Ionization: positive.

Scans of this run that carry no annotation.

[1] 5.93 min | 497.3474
133.099,82;
159.125,65;
177.129,61;
184.074,313;
212.973,61;
306.153,65;
327.199,61;
332.944,70;
425.723,65;
429.677,75;
490.282,119;
494.301,85;
495.226,75;
497.341,999

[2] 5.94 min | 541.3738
131.007,76;
213.019,74;
236.139,72;
258.990,70;
337.170,87;
518.089,68;
521.314,72;
538.275,96;
538.324,204;
538.372,76;
538.803,94;
538.827,132;
539.326,153;
541.370,999

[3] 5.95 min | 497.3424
112.929,74;
123.079,93;
161.136,84;
184.076,424;
185.060,69;
275.200,69;
314.286,101;
321.994,69;
369.213,84;
494.304,168;
494.566,93;
495.231,153;
495.279,74;
497.347,999

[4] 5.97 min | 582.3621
87.044,749;
89.063,999;
125.101,874;
131.093,687;
133.098,999;
135.093,645;
141.127,749;
177.108,937;
239.149,895;
307.259,687;
466.293,645;
503.143,625;
558.037,687;
580.339,625

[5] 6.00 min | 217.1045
125.039,112;
192.914,69;
211.045,66;
217.106,999

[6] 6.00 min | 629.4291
92.059,69;
117.091,77;
147.081,72;
310.285,74;
339.226,74;
433.191,92;
444.751,80;
449.176,80;
577.356,82;
626.371,537;
626.426,113;
626.877,241;
627.376,352;
629.425,999

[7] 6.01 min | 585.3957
174.814,80;
265.161,127;
307.262,97;
309.267,114;
327.227,76;
449.725,72;
558.013,95;
582.342,232;
582.841,154;
583.230,87;
583.363,222;
583.406,85;
583.842,127;
585.397,999

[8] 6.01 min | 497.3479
117.996,51;
184.073,218;
306.176,50;
349.017,50;
356.290,51;
371.215,46;
381.236,48;
415.189,90;
419.488,58;
451.199,64;
494.358,60;
494.750,48;
495.324,74;
497.346,999

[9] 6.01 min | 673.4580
89.060,93;
177.119,99;
252.908,93;
308.005,109;
310.137,93;
493.270,83;
547.310,86;
576.358,96;
648.120,93;
670.408,243;
670.469,96;
670.886,160;
670.942,144;
673.453,999

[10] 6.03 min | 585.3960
110.048,47;
155.104,47;
280.175,52;
323.258,76;
385.195,65;
397.243,58;
463.273,49;
533.275,56;
535.763,49;
560.309,56;
582.350,226;
582.855,187;
583.354,123;
585.395,999

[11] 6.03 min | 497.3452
173.045,51;
184.075,152;
229.106,63;
251.044,70;
276.148,53;
337.199,53;
393.201,65;
411.128,59;
433.297,63;
494.251,55;
494.297,53;
494.806,85;
495.305,103;
497.348,999

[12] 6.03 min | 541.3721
197.156,65;
207.054,87;
209.113,72;
211.095,55;
215.127,57;
259.242,61;
267.127,51;
337.216,55;
481.197,51;
483.525,66;
488.159,57;
488.943,53;
511.017,80;
541.372,999

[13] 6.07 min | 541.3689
80.052,46;
133.087,59;
145.045,52;
251.178,52;
380.077,59;
439.252,51;
476.537,49;
477.942,48;
527.279,49;
534.338,49;
539.206,57;
539.246,52;
539.338,80;
541.370,999

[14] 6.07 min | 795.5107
137.096,52;
213.155,51;
227.204,65;
347.206,52;
454.300,52;
563.733,59;
595.305,63;
786.439,68;
791.436,54;
792.012,63;
792.510,84;
793.481,130;
793.982,73;
795.511,999

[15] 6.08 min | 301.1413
77.004,75;
133.081,78;
143.107,88;
167.103,95;
196.112,98;
245.227,81;
255.088,75;
257.085,129;
258.131,95;
288.999,75;
292.179,78;
299.048,75;
299.269,186;
301.143,999

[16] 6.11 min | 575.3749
124.086,37;
177.126,39;
188.100,52;
190.122,34;
505.800,41;
518.319,46;
543.338,36;
548.975,34;
572.334,40;
572.842,40;
573.292,43;
573.347,215;
573.848,155;
575.379,999

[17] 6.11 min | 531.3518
146.978,64;
170.111,48;
177.060,48;
197.115,46;
270.950,75;
277.143,55;
388.200,54;
409.200,55;
420.063,48;
440.003,46;
529.319,243;
529.603,54;
529.804,64;
531.352,999

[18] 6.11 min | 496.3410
104.100,88;
111.063,67;
125.005,81;
133.085,139;
184.075,570;
191.058,67;
226.942,72;
313.292,90;
335.145,99;
449.291,67;
458.375,97;
479.687,94;
494.291,67;
496.343,999

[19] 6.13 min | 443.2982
127.068,49;
151.058,47;
167.067,67;
198.971,49;
231.237,59;
247.081,67;
256.002,74;
321.128,53;
323.261,76;
372.223,49;
385.210,51;
419.162,47;
441.267,104;
443.298,999

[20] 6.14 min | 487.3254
236.255,65;
251.039,51;
282.190,53;
291.223,55;
321.127,108;
325.122,55;
358.134,51;
446.534,57;
447.179,59;
448.918,51;
484.276,57;
485.301,158;
485.798,93;
487.328,999

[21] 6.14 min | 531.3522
90.062,60;
118.099,38;
163.096,37;
199.129,46;
219.055,45;
225.045,52;
328.288,60;
336.064,46;
461.237,74;
489.029,40;
528.820,69;
529.316,354;
529.821,140;
531.352,999

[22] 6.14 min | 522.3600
184.074,999;
197.091,83;
221.133,69;
257.078,67;
278.223,69;
297.151,78;
307.267,96;
334.984,73;
433.661,69;
465.182,106;
519.325,80;
520.334,80;
520.631,94;
522.354,521

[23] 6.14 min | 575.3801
102.067,47;
178.119,50;
189.108,50;
350.191,63;
353.165,49;
361.047,46;
385.174,42;
547.233,42;
567.339,56;
569.373,46;
573.165,47;
573.348,289;
573.840,188;
575.374,999

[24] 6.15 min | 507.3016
93.070,89;
127.149,129;
227.197,92;
243.154,89;
268.972,92;
307.266,86;
397.247,98;
421.128,105;
456.201,101;
460.743,101;
485.513,86;
489.570,98;
504.304,194;
507.303,999

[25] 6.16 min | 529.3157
93.068,73;
104.107,81;
185.078,70;
282.047,70;
372.135,81;
408.250,95;
494.329,76;
500.266,70;
518.369,79;
526.298,101;
526.642,115;
526.822,163;
527.136,101;
529.315,999

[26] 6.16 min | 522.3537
133.114,86;
137.036,71;
152.108,114;
184.074,999;
186.055,95;
247.217,73;
248.134,73;
249.106,69;
341.322,76;
363.169,76;
453.655,76;
463.035,80;
519.831,86;
522.359,520

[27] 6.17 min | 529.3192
87.042,189;
227.198,177;
243.151,143;
369.327,158;
371.247,170;
432.281,127;
437.244,147;
471.163,127;
495.323,139;
518.830,174;
526.304,285;
526.814,174;
527.281,193;
529.315,999

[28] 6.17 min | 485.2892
121.064,104;
125.128,104;
155.102,108;
207.145,123;
207.994,111;
210.122,104;
253.129,104;
311.208,154;
342.849,169;
371.208,223;
412.250,142;
482.286,131;
483.341,131;
485.295,999

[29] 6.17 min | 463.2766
107.084,111;
109.099,100;
121.066,118;
133.105,100;
200.125,100;
215.096,107;
319.141,131;
325.074,128;
420.693,121;
424.200,118;
429.356,97;
433.198,97;
461.260,97;
463.283,999

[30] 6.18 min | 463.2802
141.088,95;
144.078,90;
177.106,241;
194.111,135;
249.063,87;
272.164,79;
359.233,95;
397.680,140;
418.183,79;
441.268,87;
455.264,93;
460.267,101;
461.259,93;
463.278,999

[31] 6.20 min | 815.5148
121.042,65;
125.098,71;
247.103,76;
307.246,65;
681.342,69;
729.400,119;
730.414,80;
785.409,67;
793.460,65;
799.087,58;
812.725,93;
813.513,117;
813.963,71;
815.512,999

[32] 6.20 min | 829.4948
227.124,65;
245.146,88;
285.107,63;
313.288,57;
359.033,61;
421.165,57;
435.222,57;
600.289,59;
665.368,77;
666.126,61;
705.436,66;
826.966,164;
827.535,83;
829.491,999

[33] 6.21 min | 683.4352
121.064,40;
160.012,40;
177.111,46;
188.106,43;
308.269,72;
323.261,43;
327.885,51;
345.913,50;
373.051,48;
407.970,50;
470.274,43;
620.179,48;
681.405,64;
683.431,999

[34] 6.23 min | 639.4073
119.088,64;
147.117,65;
161.131,52;
184.077,80;
239.090,51;
341.201,52;
407.233,54;
468.859,54;
567.320,57;
570.234,52;
582.362,49;
636.868,81;
637.611,52;
639.406,999

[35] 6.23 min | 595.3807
87.044,27;
93.012,27;
161.130,30;
191.183,26;
215.126,35;
307.268,34;
313.886,25;
407.113,41;
425.326,25;
432.251,31;
536.329,25;
593.320,38;
593.372,27;
595.382,999

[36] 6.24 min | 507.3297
109.098,47;
152.112,28;
155.071,54;
165.094,32;
169.112,26;
189.040,28;
221.128,39;
269.200,26;
289.189,26;
481.289,30;
504.333,33;
504.764,29;
505.312,57;
507.327,999

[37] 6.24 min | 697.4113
127.035,59;
155.023,59;
222.136,63;
338.746,57;
483.215,63;
486.285,61;
541.867,61;
611.303,84;
639.410,110;
661.197,69;
688.006,76;
693.913,112;
694.917,92;
697.416,999

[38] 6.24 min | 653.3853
184.077,89;
236.081,45;
272.176,42;
301.288,44;
324.259,42;
346.163,47;
441.188,42;
536.202,44;
595.380,78;
601.345,52;
649.889,61;
651.410,127;
651.592,47;
653.384,999

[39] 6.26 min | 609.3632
153.097,65;
163.032,80;
262.971,86;
281.251,89;
396.754,80;
445.355,103;
502.365,67;
551.370,70;
605.874,175;
606.372,249;
606.876,103;
607.357,89;
607.403,78;
609.360,999

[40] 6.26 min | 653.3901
257.101,86;
591.012,98;
595.368,82;
615.365,84;
647.859,69;
649.448,73;
649.889,84;
649.975,88;
650.407,186;
651.269,75;
651.374,130;
651.709,75;
651.847,80;
653.387,999

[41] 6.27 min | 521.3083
89.060,111;
95.083,105;
177.122,125;
184.073,304;
216.101,95;
254.159,138;
272.194,111;
284.164,111;
300.075,101;
504.255,132;
517.806,155;
518.309,182;
519.324,283;
521.313,999

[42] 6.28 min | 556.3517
89.060,174;
149.096,98;
166.097,98;
213.136,91;
221.122,127;
320.170,76;
335.251,76;
539.286,98;
539.891,76;
545.355,132;
553.347,196;
553.866,120;
554.339,140;
556.349,999

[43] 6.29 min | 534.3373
133.091,73;
146.106,61;
228.124,73;
295.180,79;
311.163,61;
327.158,59;
377.066,57;
427.070,63;
459.284,63;
526.059,73;
531.388,238;
531.824,59;
532.387,110;
534.340,999

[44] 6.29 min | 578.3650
99.109,89;
133.086,127;
185.028,86;
233.112,109;
426.938,91;
516.656,89;
575.255,122;
575.334,96;
575.412,312;
575.872,104;
575.982,89;
576.353,142;
576.420,203;
578.365,999

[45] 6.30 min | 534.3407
89.061,82;
133.085,56;
177.114,95;
199.126,61;
221.139,48;
439.256,48;
523.349,50;
523.850,49;
531.327,158;
531.388,54;
531.831,55;
532.357,64;
532.392,72;
534.336,999

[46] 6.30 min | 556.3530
89.061,52;
145.057,68;
177.113,120;
199.124,99;
207.055,59;
294.214,63;
359.171,62;
483.807,52;
507.273,55;
523.353,79;
553.276,62;
553.352,66;
553.844,96;
556.351,999

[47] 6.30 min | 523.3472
89.058,166;
104.111,103;
125.002,72;
133.081,84;
144.077,191;
154.890,92;
184.073,217;
191.005,68;
232.128,131;
274.207,84;
396.285,70;
498.287,76;
521.313,999;
521.838,74

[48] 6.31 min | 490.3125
89.061,32;
102.071,31;
127.148,21;
133.088,40;
155.100,42;
177.110,50;
221.139,29;
479.326,30;
487.307,87;
487.355,37;
487.802,31;
488.307,23;
488.367,33;
490.312,999

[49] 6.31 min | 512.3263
89.059,82;
133.084,80;
177.110,118;
186.051,43;
188.106,32;
257.130,32;
271.195,44;
394.204,49;
479.263,32;
509.326,95;
509.813,76;
510.248,35;
510.312,43;
512.323,999

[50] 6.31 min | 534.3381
102.066,40;
181.034,37;
210.129,43;
218.071,39;
307.262,35;
454.260,35;
475.932,35;
531.327,135;
531.395,97;
531.837,83;
532.329,75;
532.354,78;
532.391,44;
534.338,999

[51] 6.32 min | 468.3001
89.056,32;
133.085,34;
177.111,65;
221.140,33;
316.238,33;
373.211,38;
377.200,30;
393.199,50;
421.204,38;
450.278,27;
465.304,135;
465.791,69;
466.304,35;
468.298,999

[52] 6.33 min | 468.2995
89.060,80;
124.082,48;
133.085,20;
144.075,16;
155.098,18;
177.112,100;
199.127,15;
221.139,22;
233.069,16;
307.111,15;
393.191,23;
465.295,55;
465.792,73;
468.299,999

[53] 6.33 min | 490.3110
131.066,30;
133.086,74;
155.101,58;
188.105,31;
232.134,25;
257.152,39;
257.251,28;
411.203,23;
487.305,104;
487.360,56;
487.801,102;
488.367,53;
488.809,28;
490.312,999

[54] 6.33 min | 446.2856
89.059,39;
102.075,24;
133.087,60;
177.115,23;
232.129,31;
251.081,23;
351.203,46;
422.360,26;
435.299,25;
443.275,42;
443.776,56;
444.283,34;
444.341,26;
446.284,999

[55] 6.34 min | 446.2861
89.059,67;
102.067,17;
117.089,14;
133.084,30;
144.078,24;
166.097,15;
177.114,38;
210.118,41;
443.283,21;
443.334,22;
443.780,61;
444.287,13;
444.342,18;
446.286,999

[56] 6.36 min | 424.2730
80.050,27;
89.059,76;
102.070,28;
124.080,29;
133.084,65;
155.096,62;
173.090,27;
177.109,84;
277.039,26;
385.985,32;
415.761,27;
421.775,105;
422.757,28;
424.272,999

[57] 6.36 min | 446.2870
89.058,63;
133.088,62;
177.113,44;
188.102,23;
211.148,17;
221.135,32;
239.157,21;
251.083,20;
415.964,19;
435.285,18;
443.335,76;
443.784,44;
444.335,42;
446.286,999

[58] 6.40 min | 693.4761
690.523,6;
693.476,999

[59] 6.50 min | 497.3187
89.061,110;
97.100,57;
133.086,111;
155.073,36;
166.092,43;
177.111,62;
185.133,40;
220.959,56;
265.161,51;
327.203,58;
494.301,47;
495.295,44;
495.393,79;
497.321,999

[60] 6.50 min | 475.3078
473.346,999;
475.310,152

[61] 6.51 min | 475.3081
186.087,20;
199.123,20;
472.304,21;
473.344,999;
475.305,330

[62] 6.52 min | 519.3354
89.062,28;
94.075,24;
113.130,24;
133.085,105;
177.115,32;
272.204,24;
318.981,28;
395.354,28;
474.445,29;
505.956,26;
516.838,39;
517.372,999;
517.769,28;
519.333,434

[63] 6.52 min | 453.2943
87.043,111;
89.060,269;
151.150,83;
177.110,139;
178.120,78;
221.139,68;
257.245,123;
379.243,83;
406.755,78;
421.147,68;
450.296,76;
450.786,94;
451.357,83;
453.291,999

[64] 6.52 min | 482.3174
89.058,126;
142.937,89;
189.047,86;
232.118,96;
283.169,96;
296.180,175;
343.890,86;
405.363,99;
425.863,99;
436.021,99;
475.734,89;
479.302,241;
480.306,155;
482.316,999

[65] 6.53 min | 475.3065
87.044,21;
89.060,26;
159.131,21;
188.104,49;
221.137,24;
232.129,21;
307.264,21;
315.228,23;
391.199,21;
472.292,124;
473.184,33;
473.344,999;
475.306,790

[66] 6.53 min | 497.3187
85.100,81;
89.059,50;
113.093,38;
195.109,57;
257.242,50;
293.211,40;
315.125,44;
323.221,43;
323.729,53;
463.780,41;
479.201,41;
494.812,73;
495.381,43;
497.323,999

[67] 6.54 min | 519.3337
89.060,71;
111.080,47;
169.199,55;
176.102,58;
203.045,69;
279.126,60;
279.706,66;
409.931,78;
492.757,57;
494.325,53;
516.326,53;
517.374,942;
517.830,58;
519.335,999

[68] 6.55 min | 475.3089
85.102,52;
145.029,29;
155.097,50;
190.116,31;
233.151,30;
262.028,40;
308.150,29;
317.206,30;
325.273,45;
472.316,48;
472.796,65;
473.272,44;
473.345,468;
475.307,999

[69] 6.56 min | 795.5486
229.148,28;
249.940,17;
439.075,17;
508.761,17;
593.816,17;
686.564,19;
731.750,22;
737.732,22;
789.470,17;
791.944,17;
792.485,41;
792.614,20;
793.442,20;
795.542,999

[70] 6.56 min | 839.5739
107.075,22;
215.149,21;
241.172,22;
263.074,22;
473.164,23;
489.269,25;
490.426,26;
595.320,25;
613.207,26;
652.409,23;
807.456,28;
836.562,22;
837.431,22;
839.569,999

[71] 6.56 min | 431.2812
89.059,125;
182.117,52;
208.966,54;
223.147,74;
241.216,62;
249.184,54;
251.080,58;
264.067,68;
265.163,58;
316.934,66;
409.107,66;
428.777,107;
429.316,406;
431.278,999

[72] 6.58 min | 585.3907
141.164,30;
272.192,30;
287.144,35;
337.203,28;
460.231,30;
485.259,41;
506.335,30;
519.823,30;
552.337,40;
558.005,50;
567.854,34;
578.228,38;
582.364,100;
585.388,999

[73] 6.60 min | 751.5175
83.086,13;
215.133,12;
351.982,13;
390.130,12;
397.027,12;
480.302,12;
597.026,13;
600.236,14;
650.053,12;
674.881,14;
747.485,13;
747.532,18;
749.342,19;
751.518,999

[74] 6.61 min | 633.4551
87.073,29;
159.120,32;
169.196,29;
268.708,33;
325.224,31;
337.110,39;
355.217,35;
457.257,32;
525.637,30;
629.888,42;
630.422,56;
631.375,44;
631.456,47;
633.455,999

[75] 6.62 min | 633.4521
83.077,29;
129.067,23;
233.065,26;
283.264,26;
307.266,25;
325.280,39;
391.200,30;
452.275,26;
478.446,27;
551.745,26;
599.401,31;
630.426,56;
631.408,70;
633.456,999

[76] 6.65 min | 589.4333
109.065,25;
133.085,61;
173.132,42;
178.120,38;
208.096,26;
261.152,35;
272.178,26;
355.192,36;
399.278,28;
528.388,29;
558.005,35;
586.318,38;
586.401,46;
589.428,999

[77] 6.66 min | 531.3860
89.061,17;
99.119,14;
184.074,24;
251.078,13;
289.176,17;
323.225,13;
383.128,14;
387.228,15;
511.804,14;
515.313,14;
526.387,17;
528.288,18;
529.271,15;
531.388,999

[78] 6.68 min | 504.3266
83.087,36;
89.056,57;
117.089,42;
133.087,104;
153.102,46;
177.108,56;
333.016,48;
439.347,40;
482.275,48;
501.308,44;
501.376,690;
501.855,38;
502.384,511;
504.325,999

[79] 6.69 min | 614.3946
89.058,56;
133.089,110;
146.091,25;
168.108,29;
245.026,25;
246.850,27;
372.244,25;
377.211,33;
598.458,27;
603.898,32;
611.876,92;
612.402,46;
612.453,26;
614.393,999

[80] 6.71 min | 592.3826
89.059,75;
124.082,38;
127.145,30;
133.083,42;
142.093,41;
177.115,36;
413.373,47;
581.384,34;
589.323,35;
589.429,620;
589.872,33;
589.902,67;
590.423,199;
592.378,999

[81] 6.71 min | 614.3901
89.059,116;
97.100,41;
177.111,58;
221.136,49;
323.232,55;
446.255,46;
495.316,47;
604.398,42;
611.352,38;
611.404,71;
611.888,104;
612.384,60;
612.420,62;
614.394,999

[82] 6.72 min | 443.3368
85.099,11;
111.112,14;
113.134,14;
133.084,12;
153.093,13;
161.138,11;
174.073,21;
247.120,17;
311.178,11;
360.118,15;
429.343,12;
429.700,11;
441.363,26;
443.336,999

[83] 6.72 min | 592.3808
80.052,52;
89.059,54;
99.117,44;
144.079,31;
165.021,40;
177.113,84;
203.185,28;
319.070,29;
377.220,34;
413.379,63;
589.431,616;
589.880,34;
590.433,310;
592.378,999

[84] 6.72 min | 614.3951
83.083,32;
89.059,44;
133.085,65;
271.262,45;
280.180,33;
307.259,45;
597.371,32;
597.462,81;
599.022,39;
611.415,39;
611.839,35;
611.894,43;
612.427,75;
614.395,999

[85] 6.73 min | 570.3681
85.100,31;
87.046,20;
87.079,24;
89.058,30;
133.085,81;
177.112,34;
178.113,29;
199.123,35;
371.226,25;
541.726,19;
552.618,21;
567.359,56;
568.356,29;
570.365,999

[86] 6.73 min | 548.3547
85.100,36;
89.059,42;
124.080,46;
133.086,115;
183.210,42;
221.136,59;
391.219,34;
446.275,34;
512.309,34;
545.404,578;
545.843,63;
545.881,40;
546.405,230;
548.352,999

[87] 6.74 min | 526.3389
85.100,30;
89.057,91;
89.073,31;
133.086,93;
186.054,28;
199.120,33;
359.194,28;
482.270,36;
509.400,36;
523.324,34;
523.833,62;
524.350,45;
524.654,30;
526.340,999

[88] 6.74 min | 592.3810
133.088,43;
193.119,27;
207.056,35;
331.204,27;
395.367,32;
501.369,25;
570.294,26;
586.362,28;
589.378,107;
589.429,538;
589.890,38;
589.923,52;
590.427,202;
592.378,999

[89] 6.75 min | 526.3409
89.058,50;
133.084,86;
177.115,76;
183.214,56;
199.118,31;
283.177,32;
483.382,26;
509.409,39;
523.326,57;
523.847,39;
524.345,49;
524.366,60;
524.667,38;
526.340,999

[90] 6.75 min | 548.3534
89.059,95;
133.082,26;
155.099,34;
177.113,29;
210.116,35;
221.137,41;
301.222,33;
512.293,34;
525.275,26;
545.402,487;
545.848,43;
546.354,62;
546.403,292;
548.354,999

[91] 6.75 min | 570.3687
85.099,31;
89.057,99;
177.110,87;
323.229,29;
460.311,33;
538.273,32;
559.897,35;
567.310,42;
567.359,37;
567.838,47;
567.888,42;
568.396,86;
568.830,34;
570.367,999
